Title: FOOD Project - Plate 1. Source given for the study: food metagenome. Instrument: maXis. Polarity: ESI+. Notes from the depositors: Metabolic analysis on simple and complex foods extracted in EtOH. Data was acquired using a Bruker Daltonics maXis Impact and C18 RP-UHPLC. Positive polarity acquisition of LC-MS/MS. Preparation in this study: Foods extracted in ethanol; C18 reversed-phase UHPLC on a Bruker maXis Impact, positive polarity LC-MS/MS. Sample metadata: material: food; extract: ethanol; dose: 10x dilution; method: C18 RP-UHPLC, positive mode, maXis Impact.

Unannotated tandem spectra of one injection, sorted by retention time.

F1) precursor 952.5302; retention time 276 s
Dominant [> 50 %]: [952.5320]
Trace [≤ 5 %]: [136.0750, 902.9984, 211.1448, 292.1331, 120.0794, 902.4875, 741.9450, 275.0993, 421.1782, 742.4471, 181.0952, 941.5411, 169.1321, 296.2005, 129.1006, 274.0916, 326.1663, 70.0662, 183.1478, 197.1274, 557.3305, 441.3040, 941.0343, 903.4936, 944.0110, 86.0962, 583.3240]

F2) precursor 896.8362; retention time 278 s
Dominant [> 50 %]: [714.8829, 715.3841]
Major [20–50 %]: [715.8860, 200.1394, 228.1348, 583.3235]
Minor [5–20 %]: [846.4411, 716.3878, 638.3511, 234.1442, 467.2718, 342.1803, 834.4750, 455.2625, 847.4454, 865.4811, 580.8346, 620.3411, 581.3387, 296.1953, 584.3279, 716.8852, 516.8083, 227.1026, 326.1724, 517.3062, 537.3029, 467.7733]

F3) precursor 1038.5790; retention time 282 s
Dominant [> 50 %]: [714.8831, 653.3611, 715.3844]
Major [20–50 %]: [453.2475, 583.3250, 296.1964, 1032.6058, 340.1613, 638.3531, 245.1181, 715.8783, 933.5289, 197.1287, 136.0770]
Minor [5–20 %]: [342.1799, 455.2670, 654.3653, 1033.6135, 639.3550, 537.3013, 226.1159, 395.2651, 636.3396, 834.4671, 409.2406, 70.0670, 620.3411, 762.0841]

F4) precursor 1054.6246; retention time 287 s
Dominant [> 50 %]: [1054.6263, 647.3401, 292.1282]
Major [20–50 %]: [136.0750, 227.1743, 421.1723, 441.3068, 648.3439, 199.1790, 518.2966, 390.2389, 258.1085, 534.2556]
Minor [5–20 %]: [956.5476, 211.1435, 619.3439, 939.5416, 231.1688, 405.2112, 181.0971, 86.0969, 843.4623, 324.2290, 428.2140, 407.2646, 183.1480, 731.4594, 442.3116]

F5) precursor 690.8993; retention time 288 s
Dominant [> 50 %]: [136.0761, 249.1598]
Major [20–50 %]: [277.1526, 334.1746]
Minor [5–20 %]: [86.0975, 642.4227, 469.2428, 137.0790, 583.3242, 690.8977, 288.2000, 250.1628, 401.2845, 335.1835, 221.0952, 514.3779]
Trace [≤ 5 %]: [278.1582, 119.0474, 340.1575, 70.0673, 371.1971, 643.4346, 193.0943, 243.1344, 226.1188, 497.2528, 217.1297, 658.3860]

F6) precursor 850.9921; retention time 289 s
Dominant [> 50 %]: [437.2025, 169.1329, 231.1701, 338.1338, 409.2076]
Major [20–50 %]: [441.3071, 550.2874, 211.1438, 183.1486, 86.0966, 438.2064]
Minor [5–20 %]: [324.2280, 197.1283, 607.3098, 70.0661, 410.2123, 442.3108, 551.2905, 736.4142, 711.3942, 630.8412, 735.9117, 339.1369, 679.3664, 310.2116, 232.1730, 683.3980, 631.3435]

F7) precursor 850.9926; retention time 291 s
Dominant [> 50 %]: [437.2036, 169.1326, 231.1700, 409.2096, 338.1332]
Major [20–50 %]: [550.2875, 441.3064, 211.1446, 183.1489, 86.0962, 438.2056, 607.3105]
Minor [5–20 %]: [197.1276, 324.2260, 70.0662, 410.2103, 679.3644, 736.4156, 232.1722, 551.2905, 339.1341, 630.8432, 442.3115, 711.3951, 631.3419, 730.9561, 310.2114, 735.9109]

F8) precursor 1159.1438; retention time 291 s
Dominant [> 50 %]: [475.2221, 1057.5420]
Major [20–50 %]: [326.1708, 227.1014, 1058.5458, 583.3232, 476.2240]
Minor [5–20 %]: [584.3280, 1032.6158, 1059.5447, 865.4775, 603.2799, 455.2654, 638.3477, 908.4876, 249.1265, 477.2191, 809.4230, 1033.6166, 199.1071, 342.1790, 327.1740, 866.4838]
Trace [≤ 5 %]: [764.4333, 1156.6115, 472.2927, 1060.5446, 308.1962]

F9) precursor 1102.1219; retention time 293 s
Dominant [> 50 %]: [475.2221]
Major [20–50 %]: [326.1710, 583.3243, 1057.5422, 227.1019, 476.2257, 1058.5453]
Minor [5–20 %]: [584.3275, 455.2654, 751.4339, 1046.6295, 342.1809, 603.2827, 1059.5476, 249.1270, 477.2223, 327.1735, 638.3491, 199.1077, 472.2910, 809.4218, 228.1045, 908.4897, 1047.6278]
Trace [≤ 5 %]: [298.1753, 585.2719, 752.4395, 555.3283]

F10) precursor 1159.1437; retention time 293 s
Dominant [> 50 %]: [475.2221, 1057.5415]
Major [20–50 %]: [326.1715, 227.1021, 583.3268, 1058.5461, 476.2245]
Minor [5–20 %]: [1032.6132, 1059.5485, 603.2811, 638.3517, 584.3267, 455.2634, 865.4828, 477.2225, 908.4905, 249.1247, 308.1961, 342.1809, 1033.6188, 199.1077, 472.2908, 327.1735, 809.4218, 866.4821, 909.4911, 764.4304, 1156.6161]

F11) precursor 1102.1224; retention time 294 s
Dominant [> 50 %]: [475.2225]
Major [20–50 %]: [1057.5410, 583.3251, 227.1019, 326.1708, 476.2248, 1058.5446]
Minor [5–20 %]: [584.3271, 603.2806, 455.2654, 1046.6266, 342.1798, 1059.5463, 751.4379, 249.1265, 477.2228, 199.1079, 1047.6295, 472.2914, 327.1758, 908.4902, 809.4183]
Trace [≤ 5 %]: [638.3508, 752.4455, 585.2672, 555.3306, 298.1751, 228.1054]

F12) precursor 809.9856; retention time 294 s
Dominant [> 50 %]: [473.2758]
Major [20–50 %]: [474.2789]
Minor [5–20 %]: [376.2234, 342.1802, 751.4334, 245.1286, 211.1448, 217.1311, 475.2791, 377.2221]
Trace [≤ 5 %]: [120.0815, 638.3480, 572.3436, 279.1723, 183.1474, 360.1930, 573.3545, 70.0653, 169.1325, 308.1980, 126.0552, 409.2509, 86.0956, 195.1121, 650.3860, 231.1696, 197.1250, 129.1015]

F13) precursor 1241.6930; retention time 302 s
Dominant [> 50 %]: [441.3070, 1131.5823, 1131.0809, 1151.6998, 864.4551, 730.9553, 1241.6942, 921.4974, 807.9102, 1152.6992, 1132.0848, 649.3253, 920.9973, 808.4120, 734.3769, 864.9548, 731.4574]
Major [20–50 %]: [734.8787, 1094.6731, 865.4549, 231.1699, 421.1720, 779.4025, 143.1176, 722.8574, 261.1224, 233.1292, 921.9993]

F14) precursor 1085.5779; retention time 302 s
Dominant [> 50 %]: [392.1924, 840.4829, 219.1338, 323.1710, 491.2605]
Major [20–50 %]: [410.2026, 201.1224, 395.2266, 509.2687, 120.0808, 622.3546, 295.1392, 526.2697]
Minor [5–20 %]: [332.2154, 922.4665, 393.1958, 841.4910, 673.3412, 942.4960, 942.8315, 212.1404, 463.2612, 296.1589, 382.2084, 313.1486, 481.2754, 492.2642, 173.1286]

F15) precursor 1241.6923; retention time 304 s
Dominant [> 50 %]: [441.3075, 1151.6989, 1131.5863, 1131.0806, 730.9559, 864.4574, 1241.6943, 864.9553, 921.4998, 734.3763, 649.3254]
Major [20–50 %]: [920.9972, 731.4548, 1152.7032, 1132.0812, 807.9105, 421.1719, 808.4135, 865.4536, 1094.6787, 734.8783, 231.1705, 143.1173, 921.9981, 261.1235, 649.8243, 722.8554, 292.1295]

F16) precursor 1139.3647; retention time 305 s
Dominant [> 50 %]: [392.1934, 840.4869, 410.2029, 491.2627, 323.1731, 219.1334, 187.1451]
Major [20–50 %]: [622.3520, 332.2159, 492.2651, 201.1232, 640.3694, 841.4836, 526.2683, 481.2777, 673.3389, 120.0810, 509.2685, 295.1439, 212.1396, 215.1381, 173.1268, 382.2072, 187.1068, 393.1942]
Minor [5–20 %]: [411.2071, 324.1734, 295.1746]

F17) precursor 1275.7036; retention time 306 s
Dominant [> 50 %]: [475.2223, 583.3238]
Major [20–50 %]: [227.1015, 1057.5448, 326.1703, 638.3510, 1032.6118, 476.2218, 1058.5465]
Minor [5–20 %]: [584.3287, 455.2654, 340.1602, 1033.6134, 871.4677, 537.3032, 409.2450, 342.1805, 308.1963, 639.3555, 603.2823, 1059.5465, 249.1257, 395.2646, 867.9620, 296.1977, 199.1073, 868.4700, 477.2185]

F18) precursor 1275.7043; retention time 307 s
Dominant [> 50 %]: [475.2220, 583.3227]
Major [20–50 %]: [1057.5417, 227.1018, 326.1703, 476.2271, 638.3497, 584.3253, 1032.6115]
Minor [5–20 %]: [455.2642, 395.2714, 340.1606, 603.2806, 1058.5348, 409.2475, 868.4686, 621.7927, 1033.6063, 871.4745, 622.2988, 867.9673, 308.1938, 537.3064, 1034.6198, 682.3945, 639.3595, 477.2220, 555.3268]

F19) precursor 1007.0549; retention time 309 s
Dominant [> 50 %]: [475.2219, 227.1019, 583.3224, 300.1905]
Major [20–50 %]: [326.1700, 340.1599, 455.2636, 453.2458, 638.3521, 201.1232, 463.2558, 342.1790, 476.2247, 249.1269, 584.3276]
Minor [5–20 %]: [933.5391, 226.1186, 809.4146, 908.4852, 199.1073, 150.0587, 296.1987, 301.1936, 707.3782, 639.3560, 425.2514, 968.5315, 197.1298]

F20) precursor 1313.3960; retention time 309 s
Dominant [> 50 %]: [475.2217, 583.3248]
Major [20–50 %]: [1057.5404, 326.1690, 227.1016, 476.2240, 638.3505, 1058.5463, 584.3253]
Minor [5–20 %]: [1032.6171, 1033.6144, 340.1598, 620.3427, 455.2620, 925.0162, 984.5564, 639.3531, 409.2453, 603.2811, 908.4902, 924.5063, 1059.5442, 308.1968, 249.1272, 199.1064, 395.2666, 453.2445, 985.5537]

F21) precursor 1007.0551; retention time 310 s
Dominant [> 50 %]: [475.2214, 583.3235, 300.1907, 227.1025, 326.1702]
Major [20–50 %]: [340.1617, 638.3521, 453.2480, 455.2620, 476.2261, 249.1264, 463.2534, 342.1786, 201.1233, 298.1765, 584.3216, 70.0664, 933.5391, 365.2207, 226.1175]
Minor [5–20 %]: [707.3754, 908.4890, 199.1052, 245.1259, 609.3400, 472.2932, 809.4263, 197.1266]

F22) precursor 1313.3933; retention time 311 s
Dominant [> 50 %]: [475.2215, 583.3232]
Major [20–50 %]: [1057.5435, 326.1736, 227.1027, 1058.5463, 1032.6182, 476.2268, 584.3265, 638.3484]
Minor [5–20 %]: [455.2630, 984.5578, 340.1629, 1033.6219, 1059.5439, 457.2626, 925.0114, 620.3405, 924.5151, 537.3055, 477.2247, 342.1841, 409.2328, 603.2795, 453.2463, 555.3269, 933.5493, 308.1957]

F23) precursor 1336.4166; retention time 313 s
Dominant [> 50 %]: [457.2654, 583.3245]
Major [20–50 %]: [475.2206, 326.1705, 227.1012, 1039.5878, 584.3276, 1032.6169, 638.3525, 458.2697, 1040.5787]
Minor [5–20 %]: [300.1944, 1057.5481, 968.0256, 455.2654, 585.3279, 1033.6146, 639.3534, 340.1620, 908.4940, 1071.5902, 968.5231, 199.1093, 245.1281, 327.1720, 707.3808, 342.1817, 476.2259]

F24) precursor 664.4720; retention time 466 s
Dominant [> 50 %]: [664.4680]
Minor [5–20 %]: [622.0247]

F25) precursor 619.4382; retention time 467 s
Dominant [> 50 %]: [619.4393, 540.0073]
Major [20–50 %]: [477.9899, 558.0143]
Minor [5–20 %]: [475.9938, 393.9677, 413.9760, 455.9871, 415.9724, 541.0108, 331.9510]
Trace [≤ 5 %]: [289.9421, 351.9614, 457.9869, 353.9521, 329.9552, 559.0212, 494.0047, 414.9716, 478.9843, 395.9651, 311.9472, 352.9500, 290.9250, 269.9355, 371.9696, 292.9280, 274.9333]

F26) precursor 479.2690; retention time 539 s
Dominant [> 50 %]: [479.2668]

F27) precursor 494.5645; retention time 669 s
Dominant [> 50 %]: [494.5679]
